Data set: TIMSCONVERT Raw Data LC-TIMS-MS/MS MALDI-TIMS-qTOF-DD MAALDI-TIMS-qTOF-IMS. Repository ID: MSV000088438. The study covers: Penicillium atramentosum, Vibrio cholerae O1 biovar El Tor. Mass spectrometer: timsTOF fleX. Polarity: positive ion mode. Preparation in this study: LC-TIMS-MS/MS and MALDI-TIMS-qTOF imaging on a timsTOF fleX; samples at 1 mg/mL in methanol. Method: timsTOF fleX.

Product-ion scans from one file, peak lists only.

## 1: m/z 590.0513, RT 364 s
102.066(43)
102.069(100)
103.076(41)
133.087(90)
133.089(44)
133.092(39)
177.115(31)
191.132(40)
221.140(37)
293.693(72)
296.198(32)
301.185(33)
301.698(37)
309.211(38)
316.866(58)
324.213(31)
331.725(31)
333.896(40)
339.219(66)
339.964(35)
344.234(36)
353.897(32)
368.999(37)
378.230(36)
383.247(34)
397.918(32)
399.013(43)
422.275(33)

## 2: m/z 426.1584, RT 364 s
115.072(30)
154.057(22)
171.058(27)
195.056(21)
237.065(31)
281.061(39)
293.044(21)
307.986(21)
308.067(53)
308.072(70)
309.069(54)
309.074(69)
309.077(97)
309.080(68)
309.083(23)
309.088(29)
326.074(24)
326.077(65)
326.079(100)
327.082(54)
334.121(23)
348.148(21)
350.147(24)
363.110(46)
376.131(24)
376.137(25)
376.143(23)
377.140(21)

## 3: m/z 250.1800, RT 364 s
121.104(32)
147.086(18)
148.052(19)
151.076(16)
187.031(23)
187.152(11)
195.120(21)
250.178(100)
250.183(22)

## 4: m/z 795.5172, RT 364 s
101.060(21)
101.061(21)
102.068(82)
102.069(30)
103.039(52)
130.100(27)
131.069(20)
131.091(25)
131.093(38)
131.095(23)
133.087(63)
133.089(76)
158.076(36)
175.097(22)
177.115(40)
179.040(19)
191.129(19)
228.157(23)
485.810(26)
499.824(28)
538.851(23)
558.861(20)
787.012(33)
795.507(22)
795.511(26)
795.516(100)
795.520(44)
795.525(92)

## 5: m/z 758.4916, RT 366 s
101.061(24)
102.074(22)
109.076(44)
117.053(22)
117.057(22)
124.080(27)
124.084(21)
133.085(35)
133.087(100)
133.089(40)
140.097(23)
265.163(21)
354.242(20)
396.772(19)
451.295(18)
494.318(34)
519.848(20)
529.338(21)
565.372(19)
749.989(19)
750.967(18)
756.446(30)
756.951(40)
756.955(27)
758.482(22)
758.486(20)
758.495(39)
758.499(39)

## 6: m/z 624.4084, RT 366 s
102.068(45)
102.069(38)
103.076(51)
116.086(26)
124.084(36)
129.092(25)
133.087(52)
133.089(100)
133.091(25)
146.095(28)
177.115(41)
197.127(24)
204.137(26)
265.168(34)
315.211(24)
331.719(37)
353.891(40)
378.922(24)
407.939(33)
418.788(28)
506.812(30)
617.900(26)
617.911(92)
617.915(24)
618.737(24)
619.739(34)
624.414(81)
624.418(43)

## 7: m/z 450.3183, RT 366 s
101.060(62)
102.068(62)
117.091(41)
133.087(64)
133.089(83)
144.081(62)
146.093(46)
153.103(100)
153.105(40)
173.098(54)
175.120(40)
177.115(49)
179.131(44)
184.125(42)
193.114(39)
204.139(56)
210.118(54)
228.143(46)
235.156(42)
235.159(62)
253.151(42)
284.854(41)
293.198(41)
297.165(44)
309.183(43)
356.772(42)
365.716(47)
390.735(43)

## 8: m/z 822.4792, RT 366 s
129.090(38)
131.111(66)
133.089(100)
177.117(34)
552.353(43)
594.879(8)
682.464(54)
820.753(36)
820.816(7)
822.483(17)

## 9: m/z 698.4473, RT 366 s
102.065(21)
102.068(66)
102.069(73)
103.076(19)
109.078(46)
113.063(22)
117.094(30)
124.082(58)
124.084(40)
131.087(16)
133.087(100)
133.089(57)
133.091(24)
177.113(32)
177.117(23)
199.126(15)
220.152(14)
250.161(15)
250.163(15)
270.181(15)
339.236(17)
374.248(17)
393.928(16)
443.280(21)
466.968(15)
684.438(16)
692.782(33)
698.454(23)

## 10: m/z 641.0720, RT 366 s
102.068(55)
102.069(88)
109.076(32)
109.078(51)
124.082(27)
124.084(37)
129.092(25)
131.091(21)
133.085(30)
133.087(95)
133.089(99)
134.093(26)
177.115(32)
191.132(21)
244.173(21)
301.712(19)
304.188(21)
633.414(19)
633.752(22)
634.078(21)
635.734(20)
639.086(37)
639.090(26)
639.098(26)
639.421(100)
639.429(21)
641.073(65)
641.077(32)

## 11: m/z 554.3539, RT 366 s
102.068(32)
103.076(31)
109.078(39)
133.085(41)
133.089(83)
133.092(31)
155.104(33)
175.118(34)
177.115(50)
195.115(33)
202.119(34)
221.140(100)
221.142(31)
235.156(38)
252.149(31)
253.134(44)
259.179(35)
271.841(32)
277.835(37)
321.870(76)
325.212(37)
339.216(39)
345.223(32)
349.237(32)
443.896(42)
445.929(32)
535.573(35)
554.346(32)

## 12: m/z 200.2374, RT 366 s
200.236(28)
200.238(44)
200.241(100)

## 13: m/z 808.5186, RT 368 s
102.068(22)
103.075(23)
103.078(24)
129.094(33)
133.087(17)
133.089(23)
145.090(8)
147.101(3)
177.113(20)
191.129(22)
205.114(21)
409.245(18)
453.311(17)
718.331(12)
808.521(63)
808.525(47)
808.530(100)

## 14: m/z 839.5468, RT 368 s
101.063(20)
102.068(34)
102.069(20)
103.076(23)
109.075(26)
109.076(13)
115.079(17)
117.093(16)
129.092(14)
131.075(12)
133.085(27)
133.087(61)
133.089(100)
138.099(16)
143.112(13)
144.079(19)
177.115(13)
177.117(12)
177.121(12)
178.119(12)
189.109(14)
221.140(19)
462.794(13)
507.833(14)
625.397(14)
811.188(15)
839.539(52)
839.552(54)

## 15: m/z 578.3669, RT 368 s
101.061(36)
102.069(100)
103.070(36)
109.075(40)
131.071(39)
133.085(87)
133.089(73)
177.113(40)
180.107(76)
235.159(52)
250.163(35)
250.836(40)
264.842(48)
280.690(39)
289.167(37)
301.693(40)
302.701(37)
314.207(40)
314.210(42)
323.707(37)
325.193(37)
329.220(45)
331.722(44)
335.741(46)
343.224(38)
387.251(42)
397.912(41)
505.330(35)

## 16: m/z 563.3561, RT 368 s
101.061(44)
102.068(72)
102.069(79)
103.078(39)
133.087(91)
133.089(94)
153.103(41)
169.112(37)
177.113(100)
177.115(46)
189.116(37)
191.134(49)
199.126(65)
206.133(71)
206.136(57)
220.154(45)
257.170(37)
296.193(43)
313.709(41)
316.854(37)
318.198(51)
321.873(75)
329.203(38)
346.213(43)
350.883(40)
351.722(41)
353.734(65)
407.227(40)

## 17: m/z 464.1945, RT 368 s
103.076(47)
108.057(27)
108.059(71)
118.080(27)
131.091(31)
133.089(29)
140.099(49)
153.103(60)
157.080(27)
170.100(48)
175.101(30)
177.113(30)
177.115(31)
177.117(72)
183.108(29)
188.094(42)
191.134(27)
199.051(29)
340.218(31)
364.101(30)
364.104(62)
364.107(62)
364.110(39)
433.125(36)
433.181(100)
434.764(33)
446.156(33)
464.193(78)

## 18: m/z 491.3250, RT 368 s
113.060(37)
133.087(67)
133.089(100)
146.095(39)
175.118(48)
177.115(52)
177.117(45)
190.121(39)
190.123(79)
191.127(63)
193.112(45)
195.113(55)
213.141(52)
235.156(60)
244.831(53)
250.158(66)
250.161(43)
274.186(48)
283.163(49)
285.185(42)
286.200(59)
287.699(46)
329.960(60)
337.225(51)
354.739(42)
361.224(38)
427.271(51)
441.708(38)

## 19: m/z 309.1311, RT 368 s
98.070(24)
99.946(14)
101.061(15)
116.067(19)
117.072(16)
123.053(14)
128.065(6)
140.908(19)
165.094(13)
167.068(20)
190.859(11)
199.008(12)
204.890(15)
210.804(7)
229.058(14)
239.903(10)
243.971(9)
248.808(6)
250.021(6)
250.806(2)
255.970(13)
268.892(11)
284.129(8)
291.075(10)
309.127(29)
309.130(28)
309.133(100)
309.135(46)

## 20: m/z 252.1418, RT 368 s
104.107(29)
104.109(100)
104.112(34)
106.954(40)
107.089(33)
116.932(23)
117.936(24)
118.947(34)
121.033(38)
134.883(23)
136.064(24)
169.125(33)
176.902(23)
184.074(29)
224.125(25)
252.144(49)

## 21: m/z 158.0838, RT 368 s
103.055(17)
103.058(21)
106.067(31)
107.069(26)
113.038(14)
115.053(22)
115.055(80)
115.057(42)
115.058(33)
116.049(20)
116.054(16)
117.060(22)
128.053(22)
128.062(4)
128.067(24)
130.065(31)
130.067(100)
140.047(26)
140.052(18)
142.066(12)
143.078(16)
143.089(19)
158.080(22)
158.084(10)
158.086(59)

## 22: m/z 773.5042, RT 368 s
101.060(24)
101.061(24)
102.068(22)
103.076(29)
103.086(21)
117.057(19)
129.090(24)
129.092(35)
131.067(25)
131.089(23)
133.087(58)
133.089(88)
133.091(31)
133.092(22)
133.116(20)
134.090(19)
241.153(22)
323.727(24)
328.724(22)
369.239(24)
397.764(23)
455.794(35)
478.316(19)
659.923(25)
773.501(48)
773.505(38)
773.509(100)
773.514(92)

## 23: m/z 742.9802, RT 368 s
102.071(41)
124.082(43)
124.161(5)
133.085(27)
177.113(47)
181.101(40)
287.683(29)
309.194(29)
323.209(32)
331.719(46)
375.748(37)
483.319(35)
499.821(22)
503.048(31)
528.851(43)
689.437(18)
705.459(30)
736.483(39)
740.971(26)
740.980(18)
741.427(75)
741.436(44)
741.440(100)
741.444(58)
741.453(29)
742.986(44)
742.990(45)

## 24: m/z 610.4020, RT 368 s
101.060(59)
102.069(83)
102.071(46)
115.077(42)
124.084(72)
131.089(43)
133.085(40)
133.087(100)
133.089(91)
133.091(39)
177.117(55)
281.190(50)
295.693(35)
325.218(39)
329.889(56)
334.225(40)
359.242(37)
363.914(41)
410.259(59)
475.986(35)
604.060(49)
604.383(59)
604.395(37)
604.398(42)
605.067(47)
605.720(39)
610.400(82)
610.408(40)

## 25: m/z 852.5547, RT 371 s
101.061(32)
102.068(21)
103.042(15)
103.076(8)
117.060(26)
117.091(6)
133.089(49)
134.090(28)
143.104(18)
145.088(18)
147.105(16)
149.121(14)
173.123(16)
175.099(30)
191.129(15)
205.148(9)
233.137(15)
291.183(21)
395.237(22)
812.084(13)
837.566(3)
850.458(10)
852.542(15)
852.547(28)
852.551(21)
852.556(80)
852.561(100)
852.565(29)

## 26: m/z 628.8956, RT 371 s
103.076(35)
116.083(36)
129.096(34)
131.107(39)
133.089(57)
133.091(34)
164.097(39)
182.123(36)
206.133(48)
221.140(35)
264.176(37)
294.704(38)
295.867(36)
312.691(36)
354.239(37)
360.744(36)
452.255(40)
510.301(45)
519.657(37)
618.909(43)
618.937(44)
620.373(46)
620.385(44)
626.884(35)
626.920(42)
626.924(75)
628.896(82)
628.904(100)

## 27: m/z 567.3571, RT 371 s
102.069(52)
129.094(29)
133.087(100)
133.089(33)
133.091(58)
177.115(37)
177.117(33)
210.118(35)
235.127(26)
235.818(32)
244.164(26)
265.143(26)
275.847(24)
280.184(45)
292.173(30)
293.702(24)
305.203(24)
306.856(24)
306.861(25)
327.968(27)
340.215(27)
362.237(24)
399.265(32)
536.019(25)
554.692(28)
560.042(27)
561.688(43)
567.350(37)

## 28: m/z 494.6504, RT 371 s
96.068(36)
103.076(44)
109.080(26)
116.086(33)
124.082(35)
124.084(35)
129.092(35)
131.089(26)
131.091(29)
133.087(90)
133.089(83)
167.117(29)
167.121(38)
168.107(32)
175.116(28)
177.115(100)
177.117(87)
184.123(77)
191.129(50)
206.138(57)
212.137(36)
221.137(29)
221.142(26)
228.141(46)
241.153(27)
250.161(33)
321.031(33)
415.251(35)

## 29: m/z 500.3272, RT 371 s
109.078(30)
131.071(34)
131.089(41)
133.089(69)
177.115(29)
177.117(100)
180.075(38)
184.125(37)
189.114(31)
193.114(35)
197.131(40)
210.811(44)
215.135(37)
221.144(30)
241.811(54)
243.155(36)
253.169(38)
275.834(46)
289.863(42)
301.185(36)
368.235(39)
390.751(30)
412.268(32)
422.967(30)
439.930(29)
470.808(35)
473.293(32)
482.941(40)

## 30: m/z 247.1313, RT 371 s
115.055(22)
247.128(29)
247.133(100)

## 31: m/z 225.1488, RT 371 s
95.050(2)
97.065(2)
105.070(3)
105.072(2)
105.074(2)
109.068(2)
111.081(3)
113.023(1)
121.066(2)
121.102(5)
122.066(3)
123.082(2)
123.084(3)
131.087(2)
131.089(3)
134.077(1)
137.096(2)
139.035(3)
139.041(1)
149.100(2)
149.105(2)
162.071(2)
168.084(2)
177.096(2)
195.106(3)
225.148(19)
225.150(39)
225.153(100)

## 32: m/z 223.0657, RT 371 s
105.023(7)
113.028(5)
115.007(6)
119.000(14)
119.997(5)
122.073(5)
133.014(10)
133.018(6)
133.020(5)
151.026(8)
160.954(6)
160.958(11)
164.987(5)
175.983(5)
178.968(8)
191.009(9)
196.976(5)
207.033(43)
207.035(100)
207.037(32)
208.032(10)
208.034(11)
208.037(9)
208.039(7)
208.041(5)
209.011(5)
209.013(7)
209.027(6)

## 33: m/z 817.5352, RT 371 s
102.068(24)
124.084(21)
127.077(13)
129.092(37)
132.112(21)
133.085(17)
133.087(100)
133.089(29)
147.103(19)
176.102(18)
205.150(12)
235.156(13)
266.170(18)
331.722(27)
332.220(12)
416.292(23)
452.272(25)
521.846(18)
543.859(16)
587.877(13)
588.870(21)
602.884(23)
603.389(21)
654.417(16)
815.966(14)
816.029(24)
817.533(13)
817.537(57)

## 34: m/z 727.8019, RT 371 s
102.068(42)
102.069(100)
102.071(46)
102.073(23)
109.076(53)
118.082(22)
124.084(91)
133.087(64)
133.089(82)
133.091(34)
133.092(31)
146.099(21)
239.138(22)
274.155(22)
278.692(21)
323.207(22)
350.889(23)
441.283(22)
472.372(27)
584.041(21)
640.961(21)
721.430(24)
721.435(25)
721.464(29)
721.800(44)
727.803(49)
727.807(93)
727.811(57)

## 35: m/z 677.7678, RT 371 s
102.069(69)
103.071(43)
133.085(100)
133.087(51)
133.091(61)
177.113(44)
228.146(40)
257.170(49)
272.188(52)
272.840(51)
275.858(39)
280.187(47)
287.696(42)
309.208(40)
318.708(54)
334.890(46)
340.221(58)
340.229(41)
343.894(47)
349.231(61)
349.237(41)
383.259(42)
393.254(54)
403.930(42)
413.264(40)
465.307(50)
564.707(54)
672.100(56)

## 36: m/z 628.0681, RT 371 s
102.069(35)
103.076(19)
133.085(34)
133.087(45)
133.089(100)
133.091(18)
146.097(21)
206.136(25)
217.128(23)
235.159(25)
250.181(18)
255.169(27)
282.844(16)
283.165(16)
295.198(26)
305.178(18)
314.872(16)
317.693(23)
328.896(21)
341.221(18)
352.902(16)
358.236(17)
385.245(18)
407.935(17)
422.951(18)
497.975(17)
576.022(20)
615.039(19)

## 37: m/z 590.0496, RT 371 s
102.069(40)
109.078(38)
133.087(51)
133.089(100)
160.111(31)
168.109(28)
175.135(26)
219.142(24)
230.157(25)
233.801(31)
240.141(27)
244.831(29)
257.180(28)
284.862(31)
286.192(26)
287.696(26)
290.191(32)
308.203(28)
310.198(36)
343.203(31)
367.238(27)
368.738(30)
375.258(25)
381.979(30)
386.707(28)
389.905(25)
411.989(27)
414.920(32)

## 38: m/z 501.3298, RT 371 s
101.061(47)
103.075(43)
115.041(45)
117.055(100)
133.089(61)
134.088(46)
145.018(44)
158.094(55)
166.091(50)
210.792(48)
215.789(52)
220.792(50)
240.143(45)
244.146(46)
259.815(61)
266.201(43)
268.159(50)
268.164(48)
280.693(52)
283.836(55)
284.841(46)
285.139(62)
299.966(45)
301.838(57)
304.185(60)
344.877(51)
484.331(46)
492.825(45)

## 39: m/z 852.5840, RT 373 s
99.079(39)
103.066(29)
103.079(32)
115.075(41)
117.055(60)
129.090(28)
133.089(57)
147.105(70)
161.082(27)
176.105(16)
177.121(11)
570.392(26)
759.514(19)
799.899(9)
809.361(6)
817.384(8)
852.593(100)

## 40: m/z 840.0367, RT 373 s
102.069(16)
103.039(20)
113.062(17)
117.093(20)
124.082(19)
124.087(20)
129.096(14)
131.093(20)
133.083(18)
133.085(38)
133.087(47)
133.089(100)
133.091(34)
133.094(18)
162.121(18)
177.113(26)
177.115(16)
183.114(20)
199.100(15)
268.141(17)
544.862(17)
623.904(15)
660.934(18)
726.963(25)
838.038(18)
840.029(15)
840.038(27)
840.042(29)

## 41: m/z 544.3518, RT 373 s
102.068(35)
102.069(66)
103.076(31)
133.087(47)
133.089(100)
160.111(28)
168.107(65)
177.115(31)
197.133(30)
206.136(29)
206.138(31)
210.118(37)
212.137(47)
219.142(35)
219.144(34)
221.140(34)
234.822(29)
235.149(30)
235.156(38)
240.158(30)
280.857(31)
286.197(37)
293.677(38)
317.209(35)
320.222(30)
345.737(29)
411.265(37)
428.278(37)

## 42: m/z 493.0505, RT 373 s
102.068(28)
102.069(17)
103.076(36)
133.087(100)
133.089(40)
146.095(20)
147.103(15)
163.098(12)
168.107(22)
168.115(20)
169.117(22)
171.105(19)
175.099(15)
176.102(11)
177.113(17)
212.132(19)
220.152(23)
252.169(14)
266.157(18)
293.853(31)
385.242(14)
395.234(16)
436.853(12)
439.290(15)
443.297(15)
443.317(21)
469.800(18)
475.148(14)

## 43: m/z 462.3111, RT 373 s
101.074(47)
103.076(38)
113.062(32)
117.094(31)
124.082(40)
129.090(34)
131.093(47)
133.087(39)
133.089(36)
153.064(39)
162.109(30)
177.115(100)
177.117(58)
183.110(40)
186.828(44)
201.114(43)
206.136(50)
219.142(31)
219.144(59)
226.154(33)
242.168(35)
261.156(33)
272.879(30)
309.191(45)
347.205(41)
351.245(36)
406.870(30)
420.741(32)

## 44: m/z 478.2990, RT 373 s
103.076(22)
117.055(19)
133.085(21)
133.087(28)
133.089(100)
149.117(20)
153.103(20)
155.102(23)
177.117(28)
183.129(19)
184.123(22)
191.134(19)
202.117(25)
205.145(24)
221.140(20)
223.125(22)
228.148(26)
232.778(25)
250.161(22)
251.154(24)
271.182(27)
306.770(20)
323.172(20)
326.188(31)
367.235(20)
397.250(20)
460.811(29)
470.828(22)

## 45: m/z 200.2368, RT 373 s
116.146(5)
116.147(6)
200.236(18)
200.238(24)
200.241(100)

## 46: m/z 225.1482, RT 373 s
95.050(2)
95.087(3)
97.065(5)
97.066(1)
103.055(2)
105.070(2)
105.072(5)
105.074(1)
107.049(3)
109.067(3)
109.068(2)
121.066(4)
121.102(2)
121.104(5)
121.106(2)
122.073(2)
122.106(1)
139.041(3)
139.042(2)
149.096(1)
149.098(2)
195.104(2)
195.108(1)
210.125(4)
210.127(2)
210.130(2)
225.148(32)
225.150(100)

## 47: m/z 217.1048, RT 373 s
132.943(13)
134.944(5)
155.002(14)
173.993(14)
203.088(6)
217.107(100)

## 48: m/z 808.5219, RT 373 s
102.069(100)
103.076(46)
103.081(37)
109.076(56)
129.092(46)
133.089(34)
173.121(46)
252.169(45)
383.265(80)
583.403(22)
792.506(33)
808.516(34)
808.521(74)

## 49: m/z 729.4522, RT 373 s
102.066(54)
102.068(68)
102.069(97)
107.071(27)
109.075(29)
117.091(37)
124.080(27)
124.082(43)
124.084(99)
127.077(34)
129.094(37)
133.085(39)
133.087(100)
133.089(99)
177.113(27)
212.141(30)
231.819(39)
250.163(27)
283.165(27)
312.194(27)
334.896(28)
390.754(28)
727.133(42)
727.138(38)
727.470(64)
727.474(91)
727.803(40)
727.807(28)

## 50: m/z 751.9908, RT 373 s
97.065(19)
99.049(17)
102.066(26)
102.071(24)
103.075(19)
109.075(22)
109.078(28)
110.069(24)
111.074(57)
133.087(37)
133.089(100)
133.091(20)
148.107(21)
259.173(19)
353.737(19)
368.741(20)
382.746(20)
398.767(17)
404.766(20)
451.271(23)
477.821(18)
478.810(20)
486.312(19)
551.863(18)
648.082(20)
722.466(19)
750.478(19)
750.482(20)

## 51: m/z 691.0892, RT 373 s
101.061(20)
102.068(46)
103.076(11)
109.076(26)
111.074(12)
124.084(23)
129.094(20)
131.091(16)
133.089(100)
147.103(11)
177.119(11)
331.722(15)
683.946(36)
683.955(32)
684.451(15)
684.463(17)
684.955(11)
